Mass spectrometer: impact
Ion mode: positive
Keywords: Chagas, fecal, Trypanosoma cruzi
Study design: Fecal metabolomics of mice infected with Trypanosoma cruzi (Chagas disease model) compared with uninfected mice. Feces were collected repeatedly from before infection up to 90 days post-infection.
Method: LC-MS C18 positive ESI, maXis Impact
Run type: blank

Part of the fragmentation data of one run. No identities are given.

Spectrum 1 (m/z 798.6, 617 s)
117.1 14
175.1 14
438.3 12
460.3 11
467.3 13
489.3 11
795.5 15
798.2 76
798.6 100
798.9 78

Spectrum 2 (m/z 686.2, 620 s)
117.1 80
216.9 69
447.3 67
460.3 74
467.3 100
489.3 87
496.3 80
518.8 64
684.7 88
686.4 70

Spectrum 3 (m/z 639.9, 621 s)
87.0 49
117.1 41
409.3 54
467.3 43
475.3 34
496.3 45
636.9 65
637.2 98
637.4 100
637.7 47

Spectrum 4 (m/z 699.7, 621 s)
117.1 17
175.1 14
227.0 34
233.2 14
431.3 14
467.3 14
505.3 13
699.5 86
699.7 100
700.0 85

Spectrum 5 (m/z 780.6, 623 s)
117.1 72
409.3 75
438.3 77
447.3 70
467.3 100
496.3 73
496.8 61
525.4 79
679.5 57
737.5 73

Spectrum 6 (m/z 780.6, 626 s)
117.1 69
409.3 100
438.3 93
447.3 64
467.3 81
496.3 98
525.4 71
563.4 56
679.5 58
737.5 58

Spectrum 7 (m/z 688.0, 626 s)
87.1 49
117.1 100
175.1 57
409.3 48
447.3 66
467.3 54
554.4 48
686.5 80
688.0 50
688.2 100

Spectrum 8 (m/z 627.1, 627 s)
117.1 50
159.0 44
175.1 25
216.9 33
227.0 100
233.2 27
389.3 26
409.3 21
505.3 20
625.4 26

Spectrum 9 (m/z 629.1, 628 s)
117.1 9
159.0 11
175.1 5
227.0 10
505.3 6
525.4 5
628.8 96
629.0 4
629.1 100
629.4 69

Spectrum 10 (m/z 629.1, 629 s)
91.0 5
117.1 6
159.0 9
175.1 7
218.9 7
227.0 10
554.4 5
628.8 80
629.1 100
629.4 74

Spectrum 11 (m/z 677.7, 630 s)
115.1 16
380.2 16
467.8 16
496.3 20
525.4 23
675.4 22
676.0 15
677.5 71
677.7 100
678.0 92

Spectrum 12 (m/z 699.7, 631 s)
117.1 12
186.1 13
227.0 26
467.3 19
496.3 14
505.3 15
679.5 14
699.5 100
699.7 92
700.0 48

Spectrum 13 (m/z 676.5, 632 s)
117.1 56
438.3 100
467.3 51
525.4 60
554.4 62
621.4 73
673.5 79
673.7 92
674.0 93
674.2 58

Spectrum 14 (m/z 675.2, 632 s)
117.1 48
438.3 75
447.3 54
467.3 55
525.4 49
554.4 47
563.4 42
583.4 57
673.5 44
673.7 100

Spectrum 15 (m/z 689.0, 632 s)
227.0 15
409.3 20
438.3 16
467.3 14
496.3 13
525.3 13
583.4 18
688.7 100
689.0 95
689.2 56

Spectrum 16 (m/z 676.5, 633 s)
409.3 73
438.3 87
467.3 90
496.3 94
554.4 73
583.4 84
583.9 66
673.7 67
674.0 100
674.2 69

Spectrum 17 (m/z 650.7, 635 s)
409.3 12
438.3 14
525.3 17
563.4 13
647.4 24
647.8 17
648.1 66
648.4 100
648.8 47
649.1 26

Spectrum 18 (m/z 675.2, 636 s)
117.1 84
175.1 80
409.3 71
438.3 84
447.3 74
467.3 72
496.3 76
673.5 81
673.7 93
675.4 100

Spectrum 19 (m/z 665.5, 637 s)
117.1 15
227.0 22
554.9 13
662.5 63
662.7 100
663.0 72
663.1 24
663.2 70
663.5 23
663.7 13

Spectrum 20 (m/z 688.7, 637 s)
175.1 19
227.0 23
438.3 16
467.3 19
496.3 16
583.4 15
686.5 15
688.5 68
688.7 100
689.0 94

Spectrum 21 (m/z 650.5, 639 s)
117.1 9
447.3 9
496.3 8
525.4 10
583.4 8
647.4 20
647.8 11
648.1 83
648.4 100
648.8 46

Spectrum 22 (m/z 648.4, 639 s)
117.1 12
175.1 13
389.3 11
409.3 14
467.3 14
496.8 15
646.4 14
648.1 92
648.4 100
648.8 64

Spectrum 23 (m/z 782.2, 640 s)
117.1 100
175.1 98
389.3 95
409.3 74
438.3 95
467.3 80
496.3 100
525.4 77
554.4 82
737.5 82

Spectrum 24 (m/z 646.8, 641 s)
117.1 100
175.1 62
233.2 57
380.2 69
447.3 54
583.4 78
644.7 58
644.9 64
646.4 91
646.9 64

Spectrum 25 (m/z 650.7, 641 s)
409.3 9
525.4 8
554.4 10
583.4 11
647.4 22
647.8 13
648.1 73
648.4 100
648.8 49
649.1 31

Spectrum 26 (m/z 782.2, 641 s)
117.1 100
175.1 58
409.3 52
447.3 52
467.3 72
496.3 50
525.3 68
563.4 55
679.5 47
737.5 65

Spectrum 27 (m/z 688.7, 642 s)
227.0 21
409.3 21
424.3 16
438.3 20
467.3 19
482.3 16
525.4 22
688.5 100
688.7 89
689.0 81

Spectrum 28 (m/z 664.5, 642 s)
159.0 19
227.0 27
402.3 16
409.3 19
467.3 19
496.3 16
525.4 17
662.5 75
662.7 100
663.0 81

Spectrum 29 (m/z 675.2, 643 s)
175.1 54
380.2 71
409.3 54
438.3 83
467.8 53
496.3 100
525.4 91
554.4 71
612.4 51
675.5 73

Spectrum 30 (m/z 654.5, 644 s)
216.9 10
227.0 18
467.3 8
496.8 9
525.3 8
651.5 54
651.7 100
651.9 83
652.2 63
652.5 26

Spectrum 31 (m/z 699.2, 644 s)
117.1 22
159.0 16
175.1 20
227.0 31
409.3 17
467.3 16
525.3 18
699.0 64
699.2 80
699.5 100

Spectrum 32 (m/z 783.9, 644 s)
117.1 15
175.1 15
233.2 14
389.3 15
409.3 16
467.3 17
496.3 18
783.5 98
783.9 100
784.2 90

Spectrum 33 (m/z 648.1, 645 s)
87.0 18
389.3 17
447.3 18
583.4 15
644.7 14
644.9 16
646.4 14
647.8 61
648.1 94
648.4 100

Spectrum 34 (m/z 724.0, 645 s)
117.1 74
175.1 53
216.9 49
227.0 57
438.3 50
720.7 89
721.0 76
721.2 67
721.5 100
722.0 49

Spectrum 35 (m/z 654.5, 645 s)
117.1 7
216.9 11
227.0 9
533.4 7
651.4 84
651.7 97
651.8 6
651.9 100
652.2 51
652.4 24

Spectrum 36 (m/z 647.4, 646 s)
87.0 12
117.1 15
380.2 13
409.3 22
438.3 17
447.3 14
644.4 19
644.7 22
647.4 100
647.8 73

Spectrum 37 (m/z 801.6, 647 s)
117.1 83
175.1 69
438.3 91
447.3 70
467.3 94
496.3 100
505.3 81
525.4 81
554.9 65
621.4 66

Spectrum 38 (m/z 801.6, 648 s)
117.1 100
175.1 53
380.2 39
389.3 39
409.3 48
447.3 50
467.3 93
525.4 41
679.5 45
737.5 53

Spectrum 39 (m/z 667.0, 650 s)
117.1 16
175.1 13
227.0 15
233.2 14
438.3 16
666.7 100
666.8 21
667.0 63
667.1 26
667.2 58

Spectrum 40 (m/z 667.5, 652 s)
87.1 20
175.1 8
227.0 16
409.3 9
438.3 11
447.3 9
667.1 29
667.2 27
667.5 100
667.8 65

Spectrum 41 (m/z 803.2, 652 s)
409.3 12
438.3 11
467.3 14
505.3 11
525.4 17
554.4 11
737.5 12
802.9 82
803.2 100
803.6 76

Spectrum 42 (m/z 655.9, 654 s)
159.0 12
175.1 11
216.9 9
227.0 19
467.3 9
533.4 9
652.5 21
655.7 100
655.9 65
656.2 45

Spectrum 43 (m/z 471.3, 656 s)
81.0 5
135.0 6
175.0 5
427.3 5
469.4 6
471.3 100

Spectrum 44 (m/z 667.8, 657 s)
87.0 12
175.1 9
227.0 14
447.3 9
467.3 11
525.3 8
666.2 16
667.4 100
667.8 67
668.1 44

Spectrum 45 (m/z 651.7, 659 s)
227.0 14
380.2 12
409.3 19
438.3 11
496.3 13
525.9 12
648.4 12
651.5 66
651.7 100
651.9 73

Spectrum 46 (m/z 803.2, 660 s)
409.3 13
438.3 11
467.3 15
496.3 13
525.3 13
554.4 12
795.6 16
802.9 89
803.2 100
803.6 70

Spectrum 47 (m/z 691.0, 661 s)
216.9 17
227.0 24
687.5 25
687.8 15
688.0 100
688.2 98
688.5 97
688.7 54
689.0 32
689.4 15

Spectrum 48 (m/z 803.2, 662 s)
117.1 12
409.3 12
438.3 16
467.3 13
496.3 15
525.4 10
554.4 13
802.9 80
803.2 100
803.6 78

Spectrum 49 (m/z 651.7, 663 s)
227.0 19
409.3 12
467.3 17
496.3 12
525.4 13
554.9 12
583.4 14
651.4 43
651.7 100
652.0 86

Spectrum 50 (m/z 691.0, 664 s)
227.0 27
687.5 60
687.8 34
688.0 100
688.1 17
688.2 82
688.5 96
688.7 65
689.0 32
689.4 25

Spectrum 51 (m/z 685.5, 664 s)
87.1 100
117.1 80
175.1 44
186.1 49
216.9 74
227.0 78
233.2 46
371.2 45
389.3 46
525.3 48

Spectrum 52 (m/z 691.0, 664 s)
159.0 20
227.0 31
687.5 59
687.8 28
688.0 74
688.2 100
688.5 92
688.7 72
689.0 24
689.5 22

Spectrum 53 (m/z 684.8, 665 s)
87.0 58
115.1 25
117.1 30
175.1 39
424.3 30
467.3 35
681.2 100
681.5 99
681.7 54
682.0 33

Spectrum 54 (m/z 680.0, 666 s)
87.0 34
117.1 18
676.5 20
677.0 63
677.2 75
677.4 100
677.5 79
677.7 60
678.0 34
678.4 31

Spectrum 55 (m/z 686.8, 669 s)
87.0 25
117.1 8
175.1 10
203.1 9
313.2 7
447.3 8
583.4 7
686.5 93
686.8 95
687.1 100

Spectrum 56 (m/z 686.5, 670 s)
87.0 30
117.1 11
159.0 8
175.1 8
203.1 8
227.0 8
467.3 7
686.1 81
686.5 100
686.8 95

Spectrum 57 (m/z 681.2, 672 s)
87.0 19
117.1 21
175.1 16
677.5 17
677.7 38
678.4 22
679.5 19
681.0 88
681.2 100
681.5 81

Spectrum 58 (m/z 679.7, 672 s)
87.1 16
438.3 17
467.3 26
677.0 44
677.2 91
677.4 100
677.5 97
677.7 57
678.0 21
679.5 26

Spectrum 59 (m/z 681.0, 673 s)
87.0 20
677.4 36
677.5 42
677.7 18
678.0 28
678.4 32
679.4 14
680.7 26
681.0 81
681.2 100

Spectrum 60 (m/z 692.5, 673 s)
99.1 11
216.9 10
227.0 29
461.3 12
496.3 12
689.0 12
689.4 14
692.2 100
692.5 90
692.7 36

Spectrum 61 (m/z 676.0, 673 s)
117.1 86
175.1 63
409.3 73
429.3 53
438.3 100
496.3 89
525.4 90
551.3 53
612.4 76
675.9 73

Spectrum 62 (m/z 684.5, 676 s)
157.1 7
227.0 7
525.3 6
554.9 6
681.0 58
681.2 100
681.5 83
681.7 32
682.0 31
682.2 8

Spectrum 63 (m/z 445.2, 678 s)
91.0 10
159.0 5
175.0 8
176.1 7
399.2 23
400.2 10
443.3 13
443.3 16
445.2 100
445.3 6

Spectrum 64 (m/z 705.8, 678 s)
87.0 24
227.0 33
702.7 11
703.0 22
703.2 42
703.5 35
703.7 24
705.5 81
705.8 100
706.1 86

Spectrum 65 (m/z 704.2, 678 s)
87.1 74
159.0 20
203.1 29
227.0 100
438.3 27
496.3 19
525.4 22
583.4 22
704.0 25
704.5 25

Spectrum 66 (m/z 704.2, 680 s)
87.0 87
117.1 48
159.0 29
203.1 26
227.0 100
496.3 16
525.4 23
583.4 33
702.5 29
704.5 29

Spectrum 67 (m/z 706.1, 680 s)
87.1 15
227.0 19
703.0 21
703.2 29
703.5 11
703.7 11
704.5 10
705.8 100
706.1 70
706.5 62

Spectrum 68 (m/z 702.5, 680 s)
87.1 77
115.1 21
117.1 52
159.0 30
175.1 38
227.0 100
699.0 53
699.5 38
700.0 31
702.7 36

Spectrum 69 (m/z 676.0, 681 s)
227.0 77
233.2 71
409.3 70
438.3 81
460.3 88
496.3 71
525.4 68
554.4 88
612.4 100
675.9 72

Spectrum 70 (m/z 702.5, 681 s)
87.0 74
117.1 47
175.1 23
203.1 27
227.0 100
447.3 24
699.0 55
699.5 25
700.0 31
702.7 43

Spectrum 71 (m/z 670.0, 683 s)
159.0 26
227.0 36
666.2 20
666.5 79
666.7 62
667.0 40
667.1 21
667.5 18
670.0 100
670.2 100

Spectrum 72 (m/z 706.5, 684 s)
87.0 15
227.0 21
703.0 15
703.2 25
703.5 24
703.7 14
706.1 98
706.5 100
706.7 29
706.8 57

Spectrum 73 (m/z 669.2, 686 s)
87.1 13
159.0 29
227.0 35
666.0 59
666.2 100
666.5 89
666.7 48
667.0 26
667.1 17
669.4 64

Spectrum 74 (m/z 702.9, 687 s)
87.0 28
159.0 23
227.0 100
641.4 23
699.4 23
700.0 26
702.5 21
702.7 49
703.0 37
703.2 49

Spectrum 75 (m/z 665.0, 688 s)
159.0 53
227.0 100
409.3 52
438.3 84
496.3 70
525.4 72
554.4 67
554.9 39
583.4 61
612.4 47

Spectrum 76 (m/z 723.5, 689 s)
87.1 100
117.1 53
186.1 46
216.9 42
227.0 71
255.2 41
409.3 42
707.0 54
720.5 46
721.5 81

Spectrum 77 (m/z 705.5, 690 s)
159.0 21
227.0 100
467.3 22
525.4 17
702.7 43
703.0 45
703.2 47
703.5 37
705.5 45
705.8 72

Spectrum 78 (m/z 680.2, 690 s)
227.0 11
467.3 10
677.0 31
677.2 100
677.4 73
677.5 70
677.7 48
678.0 18
678.4 30
680.5 15

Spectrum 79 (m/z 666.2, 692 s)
159.0 20
227.0 30
389.3 15
438.3 14
525.4 24
554.4 15
583.4 20
666.0 44
666.2 100
666.5 92

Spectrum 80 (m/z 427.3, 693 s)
91.0 38
159.0 45
163.0 5
227.0 20
425.3 6
427.3 100

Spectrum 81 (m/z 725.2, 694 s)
87.0 37
203.1 10
227.0 9
417.3 8
706.7 8
724.8 78
725.0 13
725.2 100
725.2 11
725.5 70

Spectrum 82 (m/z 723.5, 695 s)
87.0 100
117.1 44
175.1 33
203.1 66
227.0 78
409.3 28
438.3 36
649.4 28
706.7 49
709.5 30

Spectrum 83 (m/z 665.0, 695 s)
159.0 56
227.0 100
409.3 43
496.3 49
496.8 42
525.4 40
525.9 37
554.4 38
583.4 35
612.4 40

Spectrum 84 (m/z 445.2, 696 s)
81.0 5
91.0 7
341.2 8
399.2 24
400.2 6
443.3 26
445.2 100
445.3 9

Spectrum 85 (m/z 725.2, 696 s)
87.1 32
175.1 7
227.0 12
233.2 7
706.5 8
724.8 99
725.0 18
725.2 87
725.2 9
725.5 100

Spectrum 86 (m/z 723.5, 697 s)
87.1 100
157.1 41
175.1 63
203.1 38
227.0 69
233.2 51
706.7 39
707.5 37
709.5 45
721.5 54

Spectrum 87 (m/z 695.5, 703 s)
159.0 16
216.9 13
227.0 38
438.3 13
612.4 13
692.2 26
692.5 18
695.2 63
695.5 68
695.7 100

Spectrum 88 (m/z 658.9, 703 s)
216.9 10
227.0 23
409.3 14
438.3 12
467.3 12
525.4 11
583.4 10
656.4 13
659.0 72
659.2 100

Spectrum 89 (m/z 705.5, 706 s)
159.0 21
227.0 75
702.5 45
702.7 100
703.0 69
703.2 32
703.5 27
703.7 12
705.5 23
705.8 26

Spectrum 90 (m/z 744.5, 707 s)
87.0 24
200.1 8
203.1 10
227.0 7
475.3 5
742.5 7
744.2 100
744.3 8
744.5 75
744.8 73

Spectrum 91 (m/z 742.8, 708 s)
87.0 100
145.1 27
417.2 34
728.8 24
739.3 64
739.5 54
739.8 92
740.0 39
740.5 34
743.0 39

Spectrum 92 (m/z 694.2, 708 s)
159.0 52
216.9 33
227.0 83
438.3 27
525.3 20
691.5 82
691.7 69
692.0 55
692.2 100
692.5 57

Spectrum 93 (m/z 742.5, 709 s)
87.0 75
117.1 40
203.1 42
729.2 66
739.0 41
739.2 53
739.5 100
739.8 84
740.0 61
740.5 37

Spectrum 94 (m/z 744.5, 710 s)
87.1 20
203.1 6
229.1 6
233.2 5
729.8 10
742.5 5
742.8 4
744.2 66
744.5 100
744.8 58

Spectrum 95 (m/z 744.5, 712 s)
87.0 28
200.1 7
227.0 8
452.8 5
742.5 7
742.8 12
743.0 13
744.2 73
744.5 100
744.8 64

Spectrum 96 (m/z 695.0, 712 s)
227.0 79
467.3 29
525.3 28
691.5 30
691.7 82
692.0 88
692.2 46
692.5 47
695.0 71
695.2 100

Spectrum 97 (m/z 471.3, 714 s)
134.0 4
135.0 4
469.4 5
471.3 100

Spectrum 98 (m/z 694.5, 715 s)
91.0 28
159.0 33
216.9 32
227.0 63
438.3 25
525.4 21
691.5 100
691.7 77
692.0 79
692.2 57

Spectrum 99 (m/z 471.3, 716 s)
91.0 3
135.0 4
469.3 4
471.3 100

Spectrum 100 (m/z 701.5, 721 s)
91.0 11
159.0 22
227.0 100
362.9 10
431.3 10
684.7 11
698.5 75
699.0 45
699.5 26
700.0 12

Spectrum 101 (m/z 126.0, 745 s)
57.9 8
59.9 8
85.0 100
89.0 3
102.0 10
103.0 16
103.9 4
117.0 11
119.0 7
122.0 3

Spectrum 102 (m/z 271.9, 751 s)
85.0 72
146.9 13
156.9 39
164.9 10
174.9 100
192.9 65
196.9 9
210.9 32
232.9 11
248.9 9

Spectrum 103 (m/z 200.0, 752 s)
123.0 13
141.0 67
151.0 21
157.0 16
159.0 78
169.0 24
175.0 24
177.0 100
179.0 11
195.0 25
